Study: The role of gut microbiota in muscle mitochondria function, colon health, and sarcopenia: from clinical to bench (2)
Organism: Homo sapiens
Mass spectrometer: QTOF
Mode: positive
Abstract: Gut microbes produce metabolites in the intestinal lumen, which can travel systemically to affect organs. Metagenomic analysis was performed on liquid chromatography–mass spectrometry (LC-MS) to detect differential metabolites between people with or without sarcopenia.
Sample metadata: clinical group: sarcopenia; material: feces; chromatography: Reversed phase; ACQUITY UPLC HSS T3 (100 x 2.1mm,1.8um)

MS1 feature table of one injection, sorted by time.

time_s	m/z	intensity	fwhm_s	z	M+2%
676	497.424	7.3e2	12	-	-
676	453.398	5.5e2	12	-	-
676	545.402	4.6e2	12	-	-
676	458.353	4.1e2	10	-	-
676	435.289	3.4e2	4	-	-
677	195.123	4.4e2	16	-	-
677	616.409	3.2e2	4	-	-
677	413.324	9.4e2	9	-	-
677	501.375	7.5e2	12	-	-
678	89.060	3.0e2	8	-	-
678	408.368	1.2e3	11	-	-
678	369.298	4.5e2	10	-	-
679	151.096	3.9e2	16	-	-
679	399.308	3.1e2	5	-	-
679	364.342	3.9e2	13	-	-
679	391.341	3.0e2	7	-	-
680	529.889	3.8e2	26	-	-
680	87.044	7.4e2	16	-	-
680	445.367	2.9e2	3	-	-
681	429.334	4.0e2	5	-	-
681	469.328	8.1e2	7	-	-
681	158.964	3.5e2	4	-	-
683	185.115	1.0e3	15	-	-
684	226.180	5.1e2	2	-	-
685	591.259	1.2e3	4	-	-
686	107.967	3.6e2	14	-	-
686	228.130	2.7e2	5	-	-
686	589.243	8.1e2	3	1	-
686	205.143	3.6e2	11	-	-
688	623.250	4.1e2	2	-	-
688	158.964	3.8e2	19	-	-
691	447.346	4.0e2	4	-	-
692	663.454	6.0e2	32	-	-
693	425.305	8.2e2	7	-	-
693	165.091	6.8e2	4	-	-
693	430.331	3.3e2	4	-	-
693	408.308	6.5e2	3	-	-
693	685.433	3.1e2	5	-	-
694	455.333	1.2e3	4	-	-
694	447.287	1.0e3	5	1	-
694	244.190	3.7e2	3	-	-
694	399.308	3.6e2	4	-	-
694	226.180	7.5e2	3	-	-
694	228.196	6.8e2	4	-	-
694	600.415	2.8e2	2	-	-
695	675.673	3.3e2	3	-	-
696	431.351	4.3e2	9	-	-
696	396.347	4.3e2	6	-	-
697	227.125	1.2e3	4	-	-
697	512.415	3.0e2	9	-	-
697	556.441	2.8e2	4	-	-
698	185.115	7.0e2	4	-	-
698	107.967	4.2e2	11	-	-
698	87.044	2.9e2	2	-	-
698	664.456	2.6e2	3	-	-
701	395.313	6.7e2	4	-	-
701	429.319	2.8e2	5	-	-
703	443.335	6.2e2	53	-	-
703	611.463	6.1e2	13	-	-
703	351.214	3.2e2	9	-	-
703	609.446	2.5e2	2	-	-
704	399.308	3.5e2	4	-	-
704	685.435	5.1e2	7	-	-
705	469.328	7.9e2	6	-	-
706	482.405	4.6e2	19	-	-
706	429.334	3.8e2	2	-	-
707	227.126	5.4e2	3	-	-
708	496.419	3.0e2	16	-	-
708	413.323	2.8e2	3	-	-
709	485.358	3.2e2	3	-	-
711	453.334	7.6e2	18	-	-
713	600.415	2.7e2	2	-	-
714	438.378	2.9e2	8	-	-
714	540.446	3.2e2	7	-	-
715	512.413	3.1e2	4	-	-
716	431.351	8.0e2	14	-	-
716	611.462	2.7e2	3	-	-
716	284.295	4.1e2	2	-	-
717	429.332	3.4e2	5	-	-
719	87.044	3.6e2	8	-	-
719	399.307	3.1e2	7	-	-
722	158.964	4.4e2	24	-	-
723	600.416	4.6e2	4	-	-
723	570.915	6.4e2	4	-	-
723	413.324	3.0e2	3	-	-
724	80.948	1.2e3	2	-	-
724	130.159	5.6e2	12	-	-
724	229.141	5.1e2	7	-	-
725	399.307	3.0e2	3	-	-
725	244.954	8.4e2	2	-	-
726	560.367	5.1e2	2	-	-
727	329.007	1.1e3	2	-	-
728	82.998	7.9e2	2	-	-
728	141.040	6.7e2	2	-	-
728	381.297	6.6e2	15	-	-
729	282.013	1.2e3	2	-	-
729	480.978	8.1e2	2	-	-
729	578.958	7.0e2	8	-	-
729	556.965	1.1e3	2	-	-
729	457.283	8.2e2	5	-	-
729	342.960	4.0e2	8	-	-
729	354.941	9.3e2	7	-	-
729	418.946	8.6e2	3	-	-
729	812.932	4.2e2	3	-	-
730	432.926	1.3e3	4	-	-
730	276.933	1.3e3	5	-	-
730	576.934	4.6e2	3	-	-
730	345.053	4.6e2	3	-	-
730	592.911	3.1e2	2	-	-
730	315.006	1.3e3	4	-	-
730	187.065	8.1e2	8	-	-
730	590.914	6.8e2	3	-	-
730	315.963	6.8e2	5	-	-
730	434.922	5.2e2	4	-	-
730	200.022	4.0e2	7	-	-
730	512.929	3.7e2	3	-	-
731	102.969	6.5e2	7	-	-
731	175.028	6.3e2	8	-	-
731	100.957	3.8e2	7	-	-
731	261.101	3.2e2	5	-	-
731	356.940	8.5e2	7	-	-
731	199.001	7.0e2	9	-	-
731	69.995	5.7e2	8	-	-
731	181.029	3.2e2	5	-	-
731	736.947	2.4e2	2	-	-
732	374.938	6.5e2	11	-	-
732	532.926	4.0e2	6	-	-
732	456.941	4.4e2	9	-	-
732	358.936	3.4e2	2	-	-
734	344.984	6.5e2	10	-	-
734	502.972	3.7e2	7	-	-
734	280.954	2.9e2	3	-	-
738	278.955	4.5e2	11	-	-
738	216.950	3.6e2	9	-	-
740	104.993	1.2e3	11	-	-
740	272.937	3.9e2	3	-	-
743	94.041	4.4e2	64	-	-
743	133.930	2.9e2	3	-	-
744	74.932	6.6e2	4	-	-
744	80.948	4.7e2	5	-	-
744	115.958	4.4e2	2	-	-
745	87.044	8.6e2	15	-	-
746	163.133	1.2e3	19	-	-
746	89.060	4.2e2	13	-	-
746	205.143	4.2e2	14	-	-
747	107.070	5.2e2	18	-	-
747	86.061	3.5e2	6	-	-
748	98.962	3.2e2	3	-	-
749	338.968	4.4e2	7	-	-
750	262.981	3.9e2	6	-	-
751	100.076	3.5e2	17	-	-
752	130.159	3.3e2	6	-	-
752	102.969	3.5e2	5	-	-
752	115.958	3.1e2	3	-	-
753	272.938	3.3e2	9	-	-
753	74.932	3.0e2	9	-	-
754	154.978	3.1e2	5	-	-
754	86.061	4.0e2	7	-	-
757	99.980	4.8e2	15	-	-
757	159.992	4.0e2	12	-	-
757	102.969	3.7e2	4	-	-
757	71.953	3.3e2	4	-	-
757	107.967	4.8e2	16	-	-
758	175.028	4.1e2	14	-	-
759	82.998	4.1e2	9	-	-
759	89.060	2.8e2	3	-	-
760	130.159	3.4e2	9	-	-
760	193.973	2.5e2	5	-	-
765	142.938	4.8e2	35	-	-
766	218.974	4.2e2	18	-	-
772	194.963	5.0e2	25	-	-
774	104.958	2.8e2	7	-	-
775	130.966	3.4e2	4	-	-
776	87.938	6.2e2	38	-	-
776	116.438	6.0e2	24	-	-
777	146.978	5.8e2	48	-	-
778	86.061	3.4e2	9	-	-
778	90.936	3.9e2	27	-	-
779	81.938	3.4e2	13	-	-
780	144.982	8.8e2	40	-	-
783	215.990	3.3e2	4	-	-
783	71.930	2.3e2	3	-	-
784	234.889	3.9e2	43	-	-
785	115.958	3.8e2	15	-	-
785	56.966	2.9e2	6	-	-
787	191.022	2.7e2	4	-	-
789	86.061	3.0e2	5	-	-
790	61.527	3.4e2	6	-	-
791	85.944	3.6e2	4	-	-
791	71.930	3.1e2	4	-	-
792	99.925	4.7e2	51	-	-
792	100.957	4.1e2	47	-	-
792	100.076	4.0e2	16	-	-
792	126.999	2.5e2	6	-	-
793	56.966	3.2e2	11	-	-
794	160.949	2.9e2	6	-	-
796	108.962	5.2e2	50	-	-
798	145.966	3.0e2	2	-	-
799	158.020	3.0e2	6	-	-
801	126.999	2.7e2	4	-	-
